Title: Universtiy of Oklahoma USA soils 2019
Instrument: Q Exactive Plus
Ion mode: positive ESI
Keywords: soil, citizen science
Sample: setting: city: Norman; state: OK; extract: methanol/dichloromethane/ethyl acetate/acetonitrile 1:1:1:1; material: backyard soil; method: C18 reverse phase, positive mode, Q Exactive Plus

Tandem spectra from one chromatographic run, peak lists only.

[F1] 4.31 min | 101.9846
56.9655:100 79.0184:47 88.0236:21 70.0132:12

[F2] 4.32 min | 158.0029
125.0026:100 97.0079:67 106.9922:54 78.9975:25 148.0182:12 130.0080:10 120.0236:7 56.9657:6

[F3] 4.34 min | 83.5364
56.0501:100 53.1265:19

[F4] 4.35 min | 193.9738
135.0440:100 58.0658:26 107.0493:17

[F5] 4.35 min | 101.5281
56.9655:100 79.0183:54 70.0131:17 88.0235:17

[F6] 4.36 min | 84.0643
56.0502:100

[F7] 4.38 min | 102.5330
56.9655:100 79.0184:41 88.0236:22 70.0132:13

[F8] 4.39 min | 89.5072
72.0814:100 61.0291:34 72.0449:9 87.0045:5

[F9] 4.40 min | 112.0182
77.0134:100 89.0023:90 56.9655:65 98.0076:58 68.0080:43 86.0184:32 61.0403:29

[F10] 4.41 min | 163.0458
140.0297:100 105.0337:83 163.0457:50 139.9820:37 116.9662:20 80.9455:12 122.0190:7 84.9600:6 138.0340:6 98.9559:4

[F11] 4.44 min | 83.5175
56.0502:100 71.5493:48 72.2439:22

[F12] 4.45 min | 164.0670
100.0247:100 141.0247:33 118.0350:22 123.0402:18 82.0143:16 106.0368:11 140.9825:8

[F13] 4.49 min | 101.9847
56.9655:100 79.0184:49 88.0236:24 70.0131:12

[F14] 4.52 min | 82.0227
56.9655:100 79.0184:10

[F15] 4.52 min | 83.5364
56.0501:100 72.8558:16 57.1670:15

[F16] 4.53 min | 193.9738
135.0440:100 58.0658:24 107.0493:20

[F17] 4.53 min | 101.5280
56.9655:100 79.0183:53 70.0131:18 88.0235:16

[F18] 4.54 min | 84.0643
56.0502:100

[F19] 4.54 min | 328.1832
316.6753:100 307.6695:48 328.1830:44 86.0967:14 317.1782:8 56.9654:7 121.0397:7 325.6814:7

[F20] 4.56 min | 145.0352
122.0193:100 97.0080:11 145.0351:10 78.9975:7 60.9872:5

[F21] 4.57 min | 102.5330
56.9655:100 79.0184:40 88.0236:18 70.0131:12

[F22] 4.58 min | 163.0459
140.0297:100 163.0457:53 139.9820:25 105.0337:18 116.9661:17 80.9454:9 138.0340:7 122.0195:7 84.9602:5

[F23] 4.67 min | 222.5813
176.9804:100 199.9964:71 56.9655:25 202.0386:18 188.0229:15 194.9912:14 103.0069:14 54.0345:9 184.0279:9 158.9696:8 181.9857:7 163.0177:6 121.0172:6 170.0121:5 174.9848:5 84.9965:4

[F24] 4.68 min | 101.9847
56.9655:100 79.0184:49 88.0236:23 70.0131:16

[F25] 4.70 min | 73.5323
56.0502:100 70.4593:33 57.0341:20 53.7260:9 71.6328:7 66.2736:7

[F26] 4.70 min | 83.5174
56.0502:100 65.6454:21 55.1532:20 67.0676:18 58.6967:18 65.5458:17

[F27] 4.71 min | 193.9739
135.0441:100 58.0658:29 107.0494:21

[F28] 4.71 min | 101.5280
56.9655:100 79.0183:52 70.0131:17 88.0235:16

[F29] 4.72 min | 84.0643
56.0502:100

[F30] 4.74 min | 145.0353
122.0193:100 145.0352:11 97.0080:10 78.9975:8 60.9871:5 121.9663:4

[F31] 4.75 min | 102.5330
56.9655:100 79.0184:38 88.0236:20 70.0131:15

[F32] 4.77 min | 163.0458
140.0297:100 163.0457:59 139.9821:21 116.9663:12 105.0338:8 138.0340:8 122.0190:7 80.9455:7 84.9600:5

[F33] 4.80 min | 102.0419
56.9655:100 79.0184:47 88.0236:23 70.0131:13

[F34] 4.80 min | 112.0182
77.0132:100 89.0023:67 68.0082:63 56.9655:48 98.0073:34 86.0185:13 100.0288:11 61.0403:11 88.0043:8 60.9401:8 102.8514:6 91.0239:5

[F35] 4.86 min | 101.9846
56.9655:100 79.0184:47 88.0235:23 70.0131:12

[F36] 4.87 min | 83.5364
56.0502:100 71.3218:26 56.1532:24 71.3185:22 53.6281:21 63.7366:21 63.9523:21 53.5738:20

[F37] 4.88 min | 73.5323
56.0501:100 55.0549:26 57.0343:16 53.4608:12 59.5655:12 62.0247:10

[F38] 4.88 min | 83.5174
56.0502:100 71.6603:47

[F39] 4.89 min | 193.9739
135.0441:100 58.0658:29 107.0494:20

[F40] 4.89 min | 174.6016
84.9601:100 92.9500:40 122.0192:26 113.9638:23 99.9873:20 58.9612:18 102.9705:17 151.0181:15 159.9688:14 148.0879:14 141.9589:13 56.9654:12 163.0932:11 130.9973:11 99.0035:11 117.9975:10 123.0226:9 150.0137:9 143.9966:8 55.0549:4 72.9376:4 157.0933:4 137.0821:4
